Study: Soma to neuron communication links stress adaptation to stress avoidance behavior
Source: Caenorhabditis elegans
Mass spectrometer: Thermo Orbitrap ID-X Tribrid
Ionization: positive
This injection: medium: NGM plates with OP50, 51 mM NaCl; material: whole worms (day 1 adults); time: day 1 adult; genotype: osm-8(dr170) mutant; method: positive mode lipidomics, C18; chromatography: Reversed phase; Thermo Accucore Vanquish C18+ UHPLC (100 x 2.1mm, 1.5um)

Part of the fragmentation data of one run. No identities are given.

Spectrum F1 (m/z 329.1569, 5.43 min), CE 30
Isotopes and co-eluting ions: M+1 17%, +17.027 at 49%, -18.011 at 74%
329.155 : 1.00, 255.122 : 0.65, 197.874 : 0.60, 81.096 : 0.59

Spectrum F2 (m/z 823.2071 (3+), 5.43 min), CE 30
1151.740 : 0.05, 823.216 : 0.28, 723.146 : 0.05, 618.408 : 0.04, 617.906 : 0.06, 517.359 : 0.06, 476.317 : 0.08, 185.077 : 0.07, 184.169 : 0.09, 184.073 : 1.00

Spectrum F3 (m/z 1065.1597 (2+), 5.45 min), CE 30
1833.111 : 0.14, 1832.124 : 0.12, 1065.169 : 0.57, 581.379 : 0.13, 499.300 : 0.16, 298.201 : 0.27, 285.181 : 0.18, 216.123 : 1.00, 202.107 : 0.19, 166.159 : 0.19

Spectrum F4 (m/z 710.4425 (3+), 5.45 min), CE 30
982.578 : 0.18, 917.069 : 0.23, 916.568 : 0.16, 710.444 : 0.69, 639.407 : 0.20, 639.071 : 0.17, 533.333 : 0.28, 485.287 : 0.18, 216.123 : 1.00, 202.107 : 0.31

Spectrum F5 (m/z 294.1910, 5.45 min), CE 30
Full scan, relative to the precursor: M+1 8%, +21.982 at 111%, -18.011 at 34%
260.009 : 0.81, 256.300 : 0.78, 194.148 : 0.88, 170.221 : 1.00

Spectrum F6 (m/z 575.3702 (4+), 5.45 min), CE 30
575.370 : 1.00, 522.344 : 0.41, 521.841 : 0.34, 485.283 : 0.34, 334.729 : 0.34, 285.184 : 0.28, 284.682 : 0.28, 284.187 : 0.26, 216.123 : 0.42, 202.108 : 0.43

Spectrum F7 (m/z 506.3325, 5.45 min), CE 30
380.460 : 0.29, 334.326 : 0.28, 194.987 : 0.29, 123.080 : 0.33, 116.039 : 0.26, 102.128 : 0.33, 97.065 : 0.37, 88.112 : 1.00, 85.928 : 0.31

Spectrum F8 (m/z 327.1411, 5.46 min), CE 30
230.758 : 0.95, 197.617 : 0.97, 101.098 : 0.94, 77.449 : 0.84, 75.505 : 0.84, 74.539 : 0.90, 73.789 : 0.87, 69.349 : 0.87, 68.833 : 0.89, 61.961 : 1.00

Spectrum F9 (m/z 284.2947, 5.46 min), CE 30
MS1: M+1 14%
284.294 : 1.00, 138.289 : 0.14, 109.564 : 0.16, 100.741 : 0.16, 64.623 : 0.19, 62.295 : 0.16

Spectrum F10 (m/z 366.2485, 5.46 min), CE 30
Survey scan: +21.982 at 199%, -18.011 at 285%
247.963 : 0.84, 172.140 : 0.87, 155.266 : 0.84, 146.307 : 0.88, 144.764 : 0.96, 142.568 : 0.76, 86.725 : 1.00

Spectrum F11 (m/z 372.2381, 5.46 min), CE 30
247.253 : 0.26, 129.055 : 0.57, 111.044 : 0.39, 106.990 : 0.27, 101.014 : 0.26, 88.112 : 1.00, 85.878 : 0.29, 71.086 : 0.26

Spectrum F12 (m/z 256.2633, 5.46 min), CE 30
256.263 : 1.00, 191.882 : 0.12, 111.044 : 0.13

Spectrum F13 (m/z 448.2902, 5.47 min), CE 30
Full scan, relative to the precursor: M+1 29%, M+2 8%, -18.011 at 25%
169.087 : 0.15, 88.112 : 1.00, 74.096 : 0.18, 59.060 : 0.24

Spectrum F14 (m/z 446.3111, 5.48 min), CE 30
223.095 : 0.17, 102.128 : 0.22, 88.112 : 1.00

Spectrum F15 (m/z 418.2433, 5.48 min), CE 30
211.124 : 0.31, 196.244 : 0.31, 176.050 : 0.31, 123.080 : 0.36, 107.136 : 0.30, 104.107 : 0.29, 102.127 : 0.42, 88.112 : 1.00, 76.896 : 0.33, 74.097 : 0.50

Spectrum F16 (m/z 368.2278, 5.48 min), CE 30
175.340 : 1.00, 151.473 : 0.91, 139.926 : 0.94, 95.627 : 0.90, 87.982 : 0.95, 56.478 : 0.86, 52.583 : 0.87

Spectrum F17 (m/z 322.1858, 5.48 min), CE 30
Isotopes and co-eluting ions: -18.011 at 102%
302.828 : 0.91, 214.496 : 0.84, 145.494 : 0.90, 115.169 : 0.84, 106.362 : 1.00, 105.143 : 0.84, 73.346 : 0.81, 68.293 : 0.89

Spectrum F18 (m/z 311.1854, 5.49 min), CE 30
130.221 : 0.90, 95.330 : 0.93, 50.303 : 1.00

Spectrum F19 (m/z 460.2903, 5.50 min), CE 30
329.271 : 0.31, 119.086 : 1.00, 102.128 : 0.54, 88.112 : 0.67, 59.060 : 0.38

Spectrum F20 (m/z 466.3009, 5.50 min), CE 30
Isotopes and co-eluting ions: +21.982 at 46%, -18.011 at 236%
166.665 : 0.93, 115.689 : 0.76, 104.872 : 0.82, 97.065 : 1.00, 80.678 : 0.83, 76.853 : 0.76, 54.851 : 0.78, 54.213 : 0.82, 53.741 : 0.78

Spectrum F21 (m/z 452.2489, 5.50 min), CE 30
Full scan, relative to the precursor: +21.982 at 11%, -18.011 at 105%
141.036 : 0.89, 133.086 : 1.00, 131.916 : 0.82, 62.011 : 0.83

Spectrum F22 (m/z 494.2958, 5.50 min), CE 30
121.604 : 0.62, 88.112 : 0.57, 66.101 : 0.54, 59.259 : 0.59, 59.060 : 1.00

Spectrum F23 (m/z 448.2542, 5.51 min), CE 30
304.753 : 0.14, 88.112 : 1.00, 62.066 : 0.12, 59.060 : 0.30

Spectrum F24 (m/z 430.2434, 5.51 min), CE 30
272.205 : 0.30, 201.693 : 0.29, 201.667 : 0.32, 88.112 : 1.00, 84.205 : 0.30

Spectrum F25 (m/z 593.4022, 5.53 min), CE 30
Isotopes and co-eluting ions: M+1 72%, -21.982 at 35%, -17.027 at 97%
593.407 : 1.00, 413.897 : 0.26, 345.936 : 0.20, 318.914 : 0.23, 185.085 : 0.30, 176.960 : 0.25, 97.117 : 0.22

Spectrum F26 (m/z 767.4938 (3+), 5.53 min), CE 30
1556.424 : 0.13, 818.553 : 0.12, 767.491 : 0.55, 568.353 : 0.12, 449.273 : 0.11, 324.222 : 0.10, 216.124 : 0.14, 184.073 : 1.00

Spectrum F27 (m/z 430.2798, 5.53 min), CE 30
307.322 : 0.29, 221.429 : 0.30, 208.272 : 0.34, 163.121 : 0.29, 162.698 : 0.37, 88.112 : 1.00, 77.145 : 0.38, 62.266 : 0.28

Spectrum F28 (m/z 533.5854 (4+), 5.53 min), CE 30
1093.039 : 0.99, 899.371 : 1.00, 728.271 : 0.90, 677.703 : 0.90, 263.295 : 0.89

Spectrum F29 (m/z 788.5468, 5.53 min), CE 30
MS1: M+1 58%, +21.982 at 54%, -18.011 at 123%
313.239 : 0.10, 237.779 : 0.04, 201.111 : 0.06, 186.076 : 0.04, 185.077 : 0.08, 184.073 : 1.00, 158.103 : 0.03, 135.894 : 0.03

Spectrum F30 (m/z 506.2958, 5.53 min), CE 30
249.011 : 0.19, 229.275 : 0.23, 157.084 : 0.24, 119.141 : 0.21, 88.112 : 1.00

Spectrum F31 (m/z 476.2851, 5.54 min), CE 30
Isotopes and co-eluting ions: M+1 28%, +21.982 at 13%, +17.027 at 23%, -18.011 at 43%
97.065 : 1.00, 88.112 : 0.82, 74.096 : 0.83, 65.892 : 0.66, 59.060 : 0.95

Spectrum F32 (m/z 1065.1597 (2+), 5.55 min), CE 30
1065.165 : 0.61, 857.554 : 0.35, 782.479 : 0.30, 715.963 : 0.28, 298.202 : 1.00, 285.182 : 0.61, 284.684 : 0.30, 216.123 : 0.87, 202.108 : 0.48, 166.159 : 0.37

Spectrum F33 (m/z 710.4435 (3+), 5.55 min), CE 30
829.078 : 0.32, 710.446 : 1.00, 639.407 : 0.38, 533.331 : 0.40, 511.485 : 0.34, 419.831 : 0.34, 325.724 : 0.38, 284.185 : 0.54, 216.124 : 0.78, 172.436 : 0.31

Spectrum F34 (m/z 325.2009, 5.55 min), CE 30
276.786 : 0.95, 165.577 : 1.00, 155.709 : 0.98, 123.080 : 0.87, 102.502 : 0.98, 63.202 : 0.93, 60.782 : 0.87, 57.413 : 0.97, 56.343 : 0.93, 52.777 : 0.83

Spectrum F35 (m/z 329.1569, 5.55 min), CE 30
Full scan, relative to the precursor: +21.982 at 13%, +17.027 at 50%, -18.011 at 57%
329.157 : 1.00, 292.351 : 0.48, 68.337 : 0.51, 59.070 : 0.47

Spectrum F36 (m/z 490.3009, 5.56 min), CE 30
180.174 : 0.29, 123.080 : 0.46, 116.871 : 0.29, 100.112 : 0.32, 88.112 : 1.00

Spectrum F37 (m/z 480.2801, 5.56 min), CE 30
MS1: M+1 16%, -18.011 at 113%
129.106 : 0.18, 101.060 : 0.21, 89.115 : 0.19, 88.112 : 1.00

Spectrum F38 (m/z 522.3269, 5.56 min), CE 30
99.044 : 0.56, 97.064 : 0.67, 88.112 : 1.00, 66.949 : 0.44

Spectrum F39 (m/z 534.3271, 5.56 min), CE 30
272.160 : 0.78, 121.564 : 0.70, 109.222 : 0.76, 107.246 : 0.63, 98.651 : 0.69, 88.112 : 0.85, 65.350 : 0.73, 59.061 : 1.00

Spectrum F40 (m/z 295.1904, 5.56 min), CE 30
172.764 : 1.00

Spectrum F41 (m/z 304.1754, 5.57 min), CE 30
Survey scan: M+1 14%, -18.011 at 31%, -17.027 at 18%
118.033 : 0.69, 85.065 : 0.80, 61.949 : 0.73, 52.989 : 1.00

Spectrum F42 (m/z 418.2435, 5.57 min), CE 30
287.302 : 0.32, 283.767 : 0.28, 265.853 : 0.30, 102.127 : 0.40, 88.112 : 1.00, 74.096 : 0.52

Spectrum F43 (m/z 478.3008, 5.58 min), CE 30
88.112 : 1.00, 59.060 : 0.05, 56.429 : 0.03

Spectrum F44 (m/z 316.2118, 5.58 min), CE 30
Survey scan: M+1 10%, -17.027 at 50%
316.213 : 0.72, 114.028 : 0.50, 111.044 : 1.00, 102.091 : 0.59

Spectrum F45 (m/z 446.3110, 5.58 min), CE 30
321.892 : 0.22, 102.128 : 0.32, 88.112 : 1.00, 59.060 : 0.29

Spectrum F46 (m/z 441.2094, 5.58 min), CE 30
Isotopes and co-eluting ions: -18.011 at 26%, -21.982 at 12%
434.677 : 1.00, 242.858 : 0.91, 107.331 : 0.84, 83.774 : 0.83, 79.376 : 0.87, 73.833 : 0.87, 63.907 : 1.00

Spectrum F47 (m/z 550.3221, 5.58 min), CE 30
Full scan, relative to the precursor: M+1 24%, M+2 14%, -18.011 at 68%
110.141 : 0.80, 88.952 : 0.82, 88.112 : 1.00, 73.927 : 0.81

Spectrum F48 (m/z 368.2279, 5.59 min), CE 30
113.742 : 0.85, 113.416 : 1.00, 82.249 : 0.74, 81.225 : 0.73, 65.038 : 0.81, 60.534 : 0.68, 55.360 : 0.71

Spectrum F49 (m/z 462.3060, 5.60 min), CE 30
169.085 : 0.32, 102.128 : 0.70, 88.112 : 1.00, 59.060 : 0.34

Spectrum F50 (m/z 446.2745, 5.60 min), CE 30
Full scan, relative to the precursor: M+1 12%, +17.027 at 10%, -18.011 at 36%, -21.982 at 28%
102.127 : 0.29, 88.112 : 1.00, 74.096 : 0.17, 59.060 : 0.28

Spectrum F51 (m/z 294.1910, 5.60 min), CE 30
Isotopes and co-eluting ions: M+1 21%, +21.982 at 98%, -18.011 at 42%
230.368 : 1.00, 57.124 : 0.86

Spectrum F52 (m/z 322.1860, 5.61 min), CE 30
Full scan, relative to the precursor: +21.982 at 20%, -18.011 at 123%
173.586 : 1.00, 136.036 : 0.99, 121.513 : 0.87, 99.043 : 0.88, 58.354 : 0.89

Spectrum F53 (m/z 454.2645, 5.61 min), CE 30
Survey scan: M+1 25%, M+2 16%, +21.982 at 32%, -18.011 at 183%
390.758 : 0.96, 241.033 : 1.00, 106.282 : 0.97

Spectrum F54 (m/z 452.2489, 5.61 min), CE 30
316.983 : 1.00, 292.972 : 0.74, 239.149 : 0.82, 232.784 : 0.68

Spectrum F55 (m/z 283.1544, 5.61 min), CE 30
219.832 : 0.67, 109.103 : 0.75, 95.086 : 1.00, 62.079 : 0.70

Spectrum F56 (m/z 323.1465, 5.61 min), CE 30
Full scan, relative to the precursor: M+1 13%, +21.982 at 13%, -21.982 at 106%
323.149 : 1.00, 304.822 : 0.47, 295.273 : 0.58, 262.197 : 0.44, 186.033 : 0.46, 171.132 : 0.50, 148.024 : 0.44

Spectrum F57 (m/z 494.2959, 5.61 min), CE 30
156.150 : 0.57, 99.485 : 0.53, 88.112 : 1.00

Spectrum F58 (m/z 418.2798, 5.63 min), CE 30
99.044 : 0.40, 88.112 : 1.00, 74.096 : 0.45, 59.060 : 0.51, 57.935 : 0.33

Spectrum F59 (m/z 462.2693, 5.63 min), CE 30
390.240 : 0.32, 113.060 : 0.39, 102.128 : 0.73, 95.085 : 0.35, 88.112 : 1.00, 59.060 : 0.51

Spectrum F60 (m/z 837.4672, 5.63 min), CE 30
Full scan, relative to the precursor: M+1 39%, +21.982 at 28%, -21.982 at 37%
665.455 : 0.10, 199.057 : 0.05, 195.003 : 0.30, 185.077 : 0.10, 184.073 : 1.00, 122.099 : 0.04
